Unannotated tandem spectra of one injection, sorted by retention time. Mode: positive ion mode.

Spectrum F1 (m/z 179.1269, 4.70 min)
> 95.974		16.4
> 105.035		26.6
> 105.076		19.5
> 115.057		17.2
> 116.060		18.8
> 117.066		20.3
> 118.079		44.5
> 119.059		22.7
> 123.044		100.0
> 149.018		25.8
> 161.062		18.0
> 161.096		87.5
> 163.136		18.0
> 164.079		18.8

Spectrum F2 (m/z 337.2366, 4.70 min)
> 105.074		16.8
> 110.957		16.1
> 125.057		17.5
> 180.117		16.1
> 197.069		18.2
> 222.115		25.2
> 241.111		17.5
> 270.123		19.6
> 295.257		17.5
> 304.057		19.6
> 305.182		17.5
> 317.292		18.2
> 335.218		100.0
> 335.302		20.3

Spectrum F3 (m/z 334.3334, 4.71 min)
> 91.058		9.3
> 104.989		8.9
> 105.033		19.3
> 106.040		12.4
> 149.059		100.0
> 150.061		13.5
> 167.098		8.9
> 190.979		8.9
> 208.220		9.6
> 245.098		8.9
> 265.101		10.4
> 289.136		10.0
> 298.266		21.2
> 316.284		42.8

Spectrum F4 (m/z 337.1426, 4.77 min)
> 105.036		20.7
> 117.075		20.7
> 149.139		24.8
> 183.134		20.7
> 259.169		32.2
> 267.057		22.3
> 268.124		23.1
> 285.220		28.1
> 303.202		21.5
> 307.674		22.3
> 327.133		22.3
> 335.140		24.0
> 335.183		32.2
> 335.221		100.0

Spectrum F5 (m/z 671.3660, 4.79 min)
> 125.055		8.1
> 147.080		10.6
> 260.152		8.1
> 266.054		9.0
> 294.693		8.4
> 299.185		8.1
> 375.655		9.7
> 384.223		10.0
> 435.253		10.6
> 461.492		8.4
> 474.248		9.0
> 511.299		8.7
> 533.167		8.4
> 669.275		100.0

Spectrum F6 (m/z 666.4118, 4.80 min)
> 105.070		50.8
> 117.068		72.1
> 127.074		55.8
> 155.074		86.9
> 185.134		60.6
> 209.134		60.6
> 287.166		50.8
> 321.202		72.1
> 339.130		50.8
> 467.224		100.0
> 527.246		83.6
> 663.326		57.4
> 663.407		59.0
> 664.312		65.6

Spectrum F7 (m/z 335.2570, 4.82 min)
> 105.032		78.9
> 117.069		35.2
> 150.063		100.0
> 224.102		35.2
> 234.081		35.2
> 243.057		35.2
> 293.214		46.5
> 301.183		40.8
> 312.084		35.2
> 316.280		94.4
> 318.254		36.6
> 324.725		42.2
> 333.161		52.1
> 333.201		95.8

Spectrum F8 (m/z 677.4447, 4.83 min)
> 158.880		5.6
> 210.142		6.5
> 333.212		6.9
> 335.217		35.3
> 336.223		12.9
> 337.105		34.8
> 338.111		9.5
> 365.136		100.0
> 366.137		25.2
> 454.260		6.5
> 597.809		6.2
> 675.340		7.3
> 675.382		12.0
> 677.442		9.5

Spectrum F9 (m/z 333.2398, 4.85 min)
> 105.034		24.3
> 109.101		7.1
> 143.076		5.8
> 149.060		100.0
> 150.066		6.1
> 211.093		6.3
> 217.083		5.8
> 219.212		5.8
> 276.140		6.6
> 280.235		8.4
> 298.271		10.1
> 313.165		9.6
> 316.286		10.4
> 331.188		11.6

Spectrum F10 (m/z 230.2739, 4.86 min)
> 105.036		29.4
> 112.968		19.8
> 115.051		18.3
> 143.986		22.2
> 149.061		100.0
> 150.063		35.7
> 155.068		20.6
> 169.070		19.0
> 172.103		19.0
> 186.097		19.8
> 192.943		19.8
> 212.236		29.4
> 226.101		21.4
> 228.226		20.6

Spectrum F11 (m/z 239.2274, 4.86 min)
> 105.033		53.7
> 106.036		14.6
> 110.108		8.6
> 121.099		7.9
> 137.133		8.3
> 161.130		11.9
> 163.075		100.0
> 164.079		22.9
> 168.084		9.9
> 184.090		7.9
> 186.037		9.3
> 189.087		8.3
> 192.038		9.3
> 211.205		16.2

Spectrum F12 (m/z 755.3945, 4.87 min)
> 95.051		77.3
> 105.072		71.7
> 118.946		56.6
> 167.084		77.3
> 189.093		54.7
> 211.145		69.8
> 225.122		52.8
> 253.158		100.0
> 335.220		52.8
> 455.202		67.9
> 456.217		54.7
> 469.200		79.2
> 492.281		66.0
> 541.259		50.9

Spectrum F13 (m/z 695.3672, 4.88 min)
> 95.084		52.0
> 137.094		70.0
> 141.089		58.0
> 169.100		78.0
> 209.098		62.0
> 237.148		50.0
> 253.158		100.0
> 293.203		52.0
> 349.118		50.0
> 351.212		50.0
> 359.134		50.0
> 414.896		54.0
> 522.264		56.0
> 693.421		52.0

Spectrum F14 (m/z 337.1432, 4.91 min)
> 111.081		15.1
> 145.097		13.1
> 153.091		16.7
> 179.104		13.6
> 221.118		17.2
> 238.135		14.6
> 238.224		13.6
> 303.154		14.1
> 304.158		13.6
> 317.166		17.7
> 320.140		13.1
> 321.168		16.7
> 331.151		14.1
> 335.218		100.0

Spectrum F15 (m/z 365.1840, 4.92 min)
> 92.061		17.2
> 115.077		17.9
> 121.100		21.2
> 127.042		15.2
> 128.088		17.2
> 155.038		15.9
> 243.102		24.5
> 255.739		15.9
> 277.009		15.2
> 309.172		15.2
> 347.256		15.9
> 348.253		100.0
> 349.253		30.5
> 363.213		26.5

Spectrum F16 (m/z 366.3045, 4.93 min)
> 196.021		4.8
> 203.104		5.2
> 220.093		5.4
> 229.191		5.0
> 230.203		5.0
> 243.093		5.0
> 249.114		5.2
> 256.184		4.8
> 326.217		5.6
> 329.215		6.3
> 348.252		100.0
> 349.259		28.4
> 350.258		9.3
> 351.155		5.0

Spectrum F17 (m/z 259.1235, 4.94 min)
> 95.084		43.4
> 105.036		47.2
> 105.070		43.4
> 109.106		43.4
> 123.075		45.3
> 141.085		58.5
> 163.075		67.9
> 164.079		100.0
> 193.189		47.2
> 194.096		45.3
> 211.203		81.1
> 221.186		47.2
> 250.142		45.3
> 257.257		60.4

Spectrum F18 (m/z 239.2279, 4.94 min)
> 105.033		35.2
> 106.037		8.2
> 117.088		5.6
> 135.087		5.4
> 142.088		5.6
> 149.132		6.3
> 163.076		100.0
> 164.078		17.7
> 175.103		7.3
> 199.103		5.4
> 211.205		8.6
> 221.153		7.1
> 223.174		5.6
> 228.117		5.4

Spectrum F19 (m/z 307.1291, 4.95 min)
> 107.085		48.2
> 135.118		37.6
> 149.100		29.4
> 161.058		34.1
> 185.130		30.6
> 193.153		29.4
> 257.117		32.9
> 273.185		32.9
> 288.197		57.7
> 289.179		36.5
> 291.195		100.0
> 305.126		30.6
> 305.170		81.1
> 305.208		32.9

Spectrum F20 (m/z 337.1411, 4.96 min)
> 121.100		24.7
> 139.012		25.9
> 153.084		24.7
> 155.105		33.0
> 157.078		25.9
> 161.128		29.4
> 197.016		27.1
> 209.122		28.2
> 213.146		27.1
> 218.059		27.1
> 219.168		27.1
> 271.209		27.1
> 335.172		31.8
> 335.219		100.0

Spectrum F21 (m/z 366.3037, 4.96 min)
> 91.053		30.2
> 130.078		30.2
> 161.042		26.7
> 175.024		26.7
> 201.162		30.2
> 218.118		29.1
> 235.095		26.7
> 240.057		32.6
> 253.135		30.2
> 307.187		26.7
> 323.078		26.7
> 343.701		38.4
> 344.128		29.1
> 348.252		100.0

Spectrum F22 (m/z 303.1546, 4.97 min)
> 113.059		25.4
> 123.080		23.7
> 125.060		34.2
> 127.118		23.7
> 139.108		22.8
> 149.061		100.0
> 163.075		76.3
> 184.020		21.9
> 193.101		24.6
> 225.050		24.6
> 233.115		22.8
> 243.053		22.8
> 259.210		22.8
> 301.144		48.2

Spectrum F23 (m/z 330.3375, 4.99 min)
> 105.033		17.7
> 106.038		10.6
> 125.094		9.6
> 149.060		100.0
> 150.064		8.1
> 171.099		9.1
> 253.214		14.7
> 264.268		12.9
> 294.278		75.0
> 295.191		8.9
> 295.227		9.1
> 295.284		14.9
> 296.288		8.4
> 313.290		12.2

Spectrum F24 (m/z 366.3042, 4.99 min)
> 124.067		4.9
> 152.006		5.3
> 155.016		5.1
> 177.074		6.0
> 201.131		5.1
> 223.124		5.1
> 262.224		5.5
> 287.158		5.3
> 292.191		7.0
> 325.944		5.3
> 348.252		100.0
> 349.256		14.5
> 350.260		8.7
> 364.207		6.6

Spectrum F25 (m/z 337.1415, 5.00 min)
> 106.970		15.3
> 136.981		20.7
> 139.113		18.0
> 141.090		16.0
> 150.056		17.3
> 157.083		19.3
> 183.072		15.3
> 223.106		16.7
> 275.107		22.0
> 292.258		17.3
> 293.214		18.7
> 301.212		22.0
> 335.186		24.0
> 335.217		100.0

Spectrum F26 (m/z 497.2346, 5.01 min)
> 101.863		14.4
> 125.096		21.6
> 179.109		19.9
> 191.105		21.6
> 193.163		15.5
> 245.054		16.0
> 245.135		16.0
> 261.110		100.0
> 262.113		24.9
> 267.159		16.0
> 355.219		14.9
> 366.249		16.0
> 445.326		23.8
> 480.307		17.7

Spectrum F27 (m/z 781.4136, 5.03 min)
> 107.050		100.0
> 119.086		85.1
> 129.069		68.1
> 170.116		59.6
> 185.099		59.6
> 218.106		57.5
> 220.122		74.5
> 409.153		59.6
> 460.297		59.6
> 472.176		59.6
> 554.982		59.6
> 633.789		59.6
> 676.658		59.6
> 778.493		59.6

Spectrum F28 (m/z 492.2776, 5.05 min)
> 105.035		34.6
> 106.036		20.4
> 117.089		37.9
> 149.061		100.0
> 193.086		40.2
> 261.113		10.1
> 265.109		13.6
> 336.112		8.9
> 341.101		53.0
> 342.104		9.2
> 359.115		11.8
> 399.145		11.5
> 489.250		12.4
> 492.273		12.7

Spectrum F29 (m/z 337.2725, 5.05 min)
> 108.042		17.4
> 119.082		17.4
> 153.131		17.4
> 155.088		17.4
> 167.106		19.0
> 185.092		18.2
> 195.178		21.5
> 207.128		19.8
> 222.097		18.2
> 235.168		27.3
> 282.333		19.8
> 311.164		19.0
> 334.089		18.2
> 335.220		100.0

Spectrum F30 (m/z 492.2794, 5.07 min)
> 105.034		42.3
> 117.090		37.6
> 143.114		9.5
> 149.060		100.0
> 150.058		12.4
> 163.075		12.7
> 193.086		30.2
> 261.109		19.2
> 265.105		16.0
> 271.180		10.9
> 341.100		39.6
> 342.103		11.8
> 475.199		9.2
> 476.196		9.5

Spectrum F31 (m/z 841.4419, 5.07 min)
> 117.067		81.4
> 131.085		49.4
> 143.084		49.4
> 157.094		46.7
> 167.083		100.0
> 169.105		56.0
> 183.117		46.7
> 206.108		54.7
> 279.173		65.3
> 340.194		45.3
> 481.215		60.0
> 541.239		81.4
> 542.238		53.3
> 602.261		58.7

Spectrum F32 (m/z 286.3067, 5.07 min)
> 127.078		8.3
> 145.100		7.3
> 151.115		7.3
> 185.149		7.3
> 194.160		7.3
> 235.083		7.3
> 238.248		7.3
> 239.250		11.3
> 250.256		15.6
> 251.206		8.0
> 265.143		8.9
> 268.262		100.0
> 269.267		16.2
> 284.299		7.3

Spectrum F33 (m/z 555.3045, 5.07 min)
> 97.068		50.0
> 117.069		79.0
> 119.086		45.2
> 131.085		53.2
> 139.111		43.5
> 173.132		100.0
> 226.089		46.8
> 227.164		90.3
> 241.090		45.2
> 261.106		79.0
> 451.188		46.8
> 523.312		46.8
> 542.347		48.4
> 552.317		50.0

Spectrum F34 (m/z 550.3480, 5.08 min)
> 117.071		25.0
> 131.085		21.4
> 145.102		16.3
> 173.131		76.2
> 174.135		28.6
> 233.154		100.0
> 234.157		31.0
> 273.182		16.7
> 337.105		20.6
> 413.216		23.0
> 473.235		82.5
> 474.242		19.4
> 531.332		16.3
> 547.358		29.8

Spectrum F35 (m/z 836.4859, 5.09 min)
> 133.062		60.3
> 169.101		77.8
> 185.134		55.6
> 191.085		73.0
> 195.119		55.6
> 209.133		57.1
> 221.131		84.1
> 337.178		63.5
> 339.199		100.0
> 417.239		54.0
> 459.231		87.3
> 699.325		100.0
> 700.324		63.5
> 759.346		82.5

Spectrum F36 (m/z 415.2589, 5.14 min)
> 91.058		6.5
> 104.061		6.5
> 107.082		20.2
> 117.069		7.3
> 119.025		6.5
> 119.085		100.0
> 120.090		16.2
> 125.099		6.5
> 133.066		6.5
> 161.141		7.0
> 229.143		6.7
> 262.147		6.7
> 281.138		11.3
> 283.176		6.7

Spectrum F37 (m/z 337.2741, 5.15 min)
> 93.067		46.8
> 117.069		64.5
> 125.102		43.5
> 163.111		41.9
> 177.085		38.7
> 177.130		50.0
> 193.122		66.1
> 220.105		41.9
> 261.118		38.7
> 261.153		38.7
> 293.129		38.7
> 311.059		38.7
> 335.182		54.8
> 335.219		100.0

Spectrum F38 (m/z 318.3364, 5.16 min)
> 97.102		16.2
> 103.054		19.0
> 105.037		17.6
> 139.106		17.6
> 236.096		16.2
> 252.259		25.3
> 264.257		23.9
> 282.282		34.5
> 283.229		17.6
> 289.142		19.0
> 300.285		66.9
> 301.259		19.7
> 301.290		28.2
> 316.319		100.0

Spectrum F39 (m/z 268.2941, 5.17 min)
> 107.084		21.2
> 114.032		17.3
> 135.083		28.8
> 159.120		17.3
> 169.050		65.4
> 178.058		28.8
> 181.119		17.3
> 224.096		17.9
> 227.082		48.1
> 228.099		20.5
> 236.088		100.0
> 245.093		57.7
> 251.193		26.9
> 254.093		26.3

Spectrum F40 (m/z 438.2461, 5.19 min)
> 176.083		50.0
> 191.102		56.5
> 195.111		50.0
> 201.148		52.2
> 211.104		50.0
> 223.183		52.2
> 261.115		58.7
> 265.101		52.2
> 302.105		58.7
> 327.151		50.0
> 329.215		50.0
> 419.252		56.5
> 435.190		82.6
> 436.291		100.0

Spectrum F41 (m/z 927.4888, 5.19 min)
> 115.055		20.3
> 157.101		17.9
> 195.116		14.5
> 207.115		27.1
> 221.122		19.8
> 365.211		17.9
> 492.670		15.0
> 507.237		14.0
> 511.338		33.8
> 517.318		15.0
> 567.255		35.7
> 792.010		16.9
> 923.013		100.0
> 924.013		22.2

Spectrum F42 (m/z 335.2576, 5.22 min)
> 107.085		48.0
> 125.055		44.0
> 149.013		56.0
> 149.060		100.0
> 150.065		72.0
> 159.123		58.0
> 193.122		42.0
> 209.116		50.0
> 266.216		42.0
> 311.071		42.0
> 318.219		42.0
> 324.653		44.0
> 333.203		96.0
> 333.678		54.0

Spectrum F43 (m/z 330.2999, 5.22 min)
> 105.034		40.6
> 123.080		14.2
> 149.060		100.0
> 155.109		15.7
> 163.146		18.1
> 173.130		18.5
> 211.132		15.7
> 251.199		14.6
> 259.209		20.1
> 268.257		14.6
> 277.215		40.9
> 278.216		20.5
> 279.230		20.9
> 295.228		26.8

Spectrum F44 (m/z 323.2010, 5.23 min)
> 107.049		19.2
> 115.055		18.0
> 133.065		17.5
> 161.058		20.1
> 169.084		16.7
> 176.083		37.6
> 177.089		33.8
> 185.093		20.1
> 243.101		18.0
> 259.169		26.9
> 260.175		16.7
> 269.118		17.5
> 321.110		100.0
> 321.203		35.5

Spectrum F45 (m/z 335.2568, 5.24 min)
> 89.914		50.0
> 106.039		52.2
> 149.062		100.0
> 150.066		88.6
> 151.064		77.3
> 185.138		52.2
> 225.100		56.8
> 239.158		56.8
> 269.124		56.8
> 300.259		56.8
> 302.153		59.1
> 313.135		54.5
> 333.196		84.1
> 333.222		88.6

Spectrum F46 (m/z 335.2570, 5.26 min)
> 120.052		65.8
> 149.059		94.8
> 150.064		100.0
> 160.117		57.9
> 185.092		68.5
> 215.063		65.8
> 222.115		63.2
> 223.165		73.7
> 235.980		60.5
> 269.052		63.2
> 271.167		60.5
> 301.215		60.5
> 317.187		84.2
> 333.208		94.8

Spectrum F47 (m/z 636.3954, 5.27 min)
> 128.060		19.1
> 129.068		19.8
> 157.100		15.4
> 171.115		23.5
> 199.147		22.8
> 259.167		100.0
> 319.193		38.6
> 321.113		40.8
> 323.110		15.4
> 337.203		18.0
> 499.258		24.6
> 559.274		94.5
> 560.275		25.7
> 561.279		17.7

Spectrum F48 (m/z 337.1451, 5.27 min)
> 99.049		13.6
> 125.093		14.1
> 127.120		13.0
> 139.115		13.0
> 141.104		15.8
> 145.102		13.0
> 165.992		14.7
> 203.107		14.7
> 213.082		13.6
> 227.004		14.7
> 227.133		13.0
> 263.175		14.1
> 320.250		13.6
> 335.219		100.0

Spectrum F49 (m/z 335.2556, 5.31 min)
> 105.033		26.1
> 149.059		69.3
> 150.067		30.7
> 151.068		27.3
> 151.098		39.8
> 156.087		26.1
> 191.102		26.1
> 201.097		26.1
> 226.798		29.5
> 283.107		35.2
> 297.214		28.4
> 309.308		28.4
> 317.133		27.3
> 333.199		100.0

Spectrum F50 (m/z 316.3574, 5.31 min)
> 105.032		67.5
> 106.036		9.4
> 117.032		7.0
> 119.087		9.1
> 129.092		7.0
> 141.090		7.9
> 149.059		100.0
> 150.065		26.3
> 179.178		8.2
> 185.114		7.0
> 237.120		7.0
> 269.209		7.6
> 284.177		7.3
> 296.019		7.3

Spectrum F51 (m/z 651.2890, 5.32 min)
> 183.142		5.4
> 222.080		5.4
> 236.075		5.4
> 251.206		5.4
> 295.215		5.6
> 313.170		5.8
> 335.224		8.3
> 337.105		100.0
> 337.203		6.4
> 338.108		13.3
> 339.115		11.8
> 365.133		6.9
> 409.250		5.6
> 566.219		5.8

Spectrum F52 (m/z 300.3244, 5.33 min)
> 78.950		2.3
> 94.067		2.3
> 141.125		2.3
> 225.133		2.6
> 233.254		2.5
> 252.270		16.5
> 253.268		3.1
> 256.821		3.3
> 264.268		3.0
> 265.250		2.5
> 281.215		3.1
> 282.219		4.9
> 282.279		100.0
> 283.282		18.3

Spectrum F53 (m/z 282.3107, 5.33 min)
> 96.089		61.0
> 100.075		58.5
> 120.037		61.0
> 131.092		58.5
> 139.107		97.6
> 151.112		95.1
> 163.148		58.5
> 180.148		56.1
> 186.046		63.4
> 195.115		61.0
> 211.020		61.0
> 219.221		61.0
> 252.268		90.2
> 264.270		100.0

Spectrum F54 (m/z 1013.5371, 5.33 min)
> 144.918		48.1
> 169.097		100.0
> 185.127		48.1
> 187.111		50.0
> 195.122		51.9
> 199.109		48.1
> 221.131		51.9
> 273.170		75.9
> 331.209		61.1
> 373.223		70.4
> 653.295		72.2
> 773.337		61.1
> 833.353		63.0
> 893.379		59.3

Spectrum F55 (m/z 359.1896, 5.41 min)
> 105.034		28.2
> 106.036		4.5
> 149.060		100.0
> 150.063		15.3
> 151.064		2.4
> 163.077		12.5
> 164.075		3.9
> 293.211		2.7
> 357.115		2.3

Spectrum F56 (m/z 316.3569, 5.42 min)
> 105.034		22.5
> 106.036		3.6
> 149.060		100.0
> 150.064		10.9

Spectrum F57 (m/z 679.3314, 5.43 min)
> 230.104		3.6
> 239.072		3.1
> 263.169		3.0
> 337.017		3.6
> 337.104		55.2
> 338.106		17.6
> 339.046		3.1
> 339.118		3.0
> 347.671		3.3
> 365.137		100.0
> 366.139		21.0
> 368.142		3.1
> 564.763		3.0
> 655.404		3.1

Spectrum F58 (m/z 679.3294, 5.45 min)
> 188.121		5.4
> 193.078		5.2
> 221.135		5.2
> 232.126		5.4
> 235.122		6.3
> 248.757		5.2
> 337.104		60.5
> 338.107		15.5
> 356.881		6.1
> 365.135		100.0
> 365.226		6.3
> 366.138		23.3
> 367.148		8.5
> 644.435		5.4

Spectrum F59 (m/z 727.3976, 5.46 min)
> 95.082		41.1
> 119.086		54.5
> 121.107		36.6
> 131.086		36.6
> 145.099		38.4
> 169.099		46.4
> 183.119		41.1
> 225.163		100.0
> 285.182		67.9
> 411.257		36.6
> 646.313		58.9
> 647.316		62.5
> 693.439		37.5
> 725.309		50.0

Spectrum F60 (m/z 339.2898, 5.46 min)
> 93.071		3.6
> 127.008		4.2
> 163.076		4.8
> 181.062		4.2
> 184.136		3.6
> 195.136		5.9
> 221.125		6.5
> 222.154		3.9
> 239.161		4.0
> 279.238		3.7
> 303.156		3.7
> 321.237		4.6
> 337.105		100.0
> 337.294		4.0

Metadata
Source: Homo sapiens
Mass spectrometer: maXis
Study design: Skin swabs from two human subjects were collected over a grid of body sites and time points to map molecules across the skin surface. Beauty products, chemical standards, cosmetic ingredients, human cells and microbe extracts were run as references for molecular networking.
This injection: material: skin swab
Project: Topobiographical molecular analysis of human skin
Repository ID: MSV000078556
